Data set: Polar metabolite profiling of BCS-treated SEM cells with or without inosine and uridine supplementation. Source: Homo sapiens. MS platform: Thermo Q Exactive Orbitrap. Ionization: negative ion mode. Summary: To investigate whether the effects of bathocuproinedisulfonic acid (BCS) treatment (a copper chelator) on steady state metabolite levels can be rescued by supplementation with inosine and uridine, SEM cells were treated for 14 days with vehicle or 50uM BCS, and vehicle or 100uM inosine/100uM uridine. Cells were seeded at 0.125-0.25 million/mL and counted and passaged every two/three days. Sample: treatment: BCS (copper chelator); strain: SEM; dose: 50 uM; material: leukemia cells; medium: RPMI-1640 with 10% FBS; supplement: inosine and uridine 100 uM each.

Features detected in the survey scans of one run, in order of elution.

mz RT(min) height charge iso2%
244.994 12.71 3.7e4 - -
194.988 12.71 3.4e4 - -
185.083 12.71 3.2e4 - -
219.015 12.73 2.2e5 - -
286.971 12.73 5.0e4 - -
557.081 12.73 4.7e4 - -
210.034 12.73 4.4e4 - -
361.022 12.73 4.2e4 - -
97.029 12.73 4.0e4 - -
102.028 12.73 3.7e4 - -
116.930 12.73 3.2e4 - -
143.000 12.75 1.3e6 1 -
229.959 12.75 9.8e5 - -
124.989 12.75 5.7e5 - -
140.984 12.75 3.6e5 - -
231.051 12.75 1.4e5 - -
378.037 12.75 1.4e5 - -
466.974 12.75 8.8e4 - -
210.987 12.75 6.8e4 - -
241.036 12.75 6.1e4 - -
346.042 12.75 5.7e4 - -
182.994 12.75 4.2e4 - -
220.937 12.75 4.0e4 - -
228.993 12.75 4.0e4 - -
86.758 12.75 3.5e4 - -
497.078 12.75 3.4e4 - -
171.001 12.75 3.2e4 - -
169.989 12.75 3.2e4 - -
258.008 12.75 2.7e4 - -
285.025 12.77 1.7e5 - -
347.008 12.77 9.0e4 - -
350.034 12.77 6.6e4 - -
203.021 12.77 4.9e4 - -
119.036 12.77 4.5e4 - -
213.005 12.77 3.9e4 - -
130.089 12.77 3.3e4 - -
365.994 12.77 3.1e4 - -
185.010 12.79 1.6e5 - -
139.005 12.79 1.3e5 - -
185.970 12.79 1.2e5 - -
229.036 12.79 7.1e4 - -
197.997 12.79 6.4e4 - -
187.967 12.81 1.2e6 - -
80.965 12.81 9.6e5 - -
143.977 12.81 5.6e5 - -
87.009 12.81 4.9e5 - -
189.963 12.81 5.9e4 - -
265.056 12.81 4.4e4 - -
171.031 12.81 4.1e4 - -
281.015 12.81 3.1e4 - -
505.065 12.81 3.0e4 - -
151.052 12.81 2.9e4 - -
113.979 12.83 8.2e4 - -
235.010 12.83 5.2e4 - -
314.007 12.83 3.0e4 - -
407.027 12.85 1.4e5 - -
591.084 12.85 9.2e4 - -
202.984 12.85 5.3e4 - -
327.857 12.85 4.9e4 - -
427.958 12.85 3.5e4 - -
584.977 12.87 7.4e4 - -
188.970 12.87 6.4e4 - -
201.041 12.87 5.0e4 - -
221.082 12.87 4.3e4 - -
372.025 12.87 4.2e4 - -
329.855 12.87 3.9e4 - -
173.046 12.87 3.6e4 - -
389.985 12.87 3.3e4 - -
214.000 12.87 3.2e4 - -
307.031 12.89 3.9e5 - -
365.036 12.89 2.1e5 - -
276.987 12.89 9.3e4 - -
175.018 12.89 5.4e4 - -
135.972 12.89 5.1e4 - -
90.971 12.89 3.7e4 - -
215.998 12.89 3.5e4 - -
161.010 12.91 5.2e5 1 -
128.008 12.91 3.2e5 - -
396.970 12.91 1.5e5 - -
373.022 12.91 1.4e5 - -
520.062 12.91 5.9e4 - -
351.021 12.91 4.2e4 - -
448.932 12.91 4.1e4 - -
406.031 12.91 4.1e4 - -
279.036 12.91 4.0e4 - -
173.083 12.91 4.0e4 - -
365.009 12.91 3.0e4 - -
146.019 12.93 8.0e4 - -
186.989 12.93 5.3e4 - -
370.955 12.95 2.3e5 - -
369.959 12.95 5.3e4 - -
246.953 12.95 5.1e4 - -
125.997 12.95 4.3e4 - -
151.041 12.95 4.1e4 - -
116.008 12.95 4.0e4 - -
292.978 12.97 1.9e5 - -
72.993 12.97 1.7e5 - -
389.017 12.97 9.4e4 - -
129.009 12.97 4.7e4 - -
291.982 12.97 4.6e4 - -
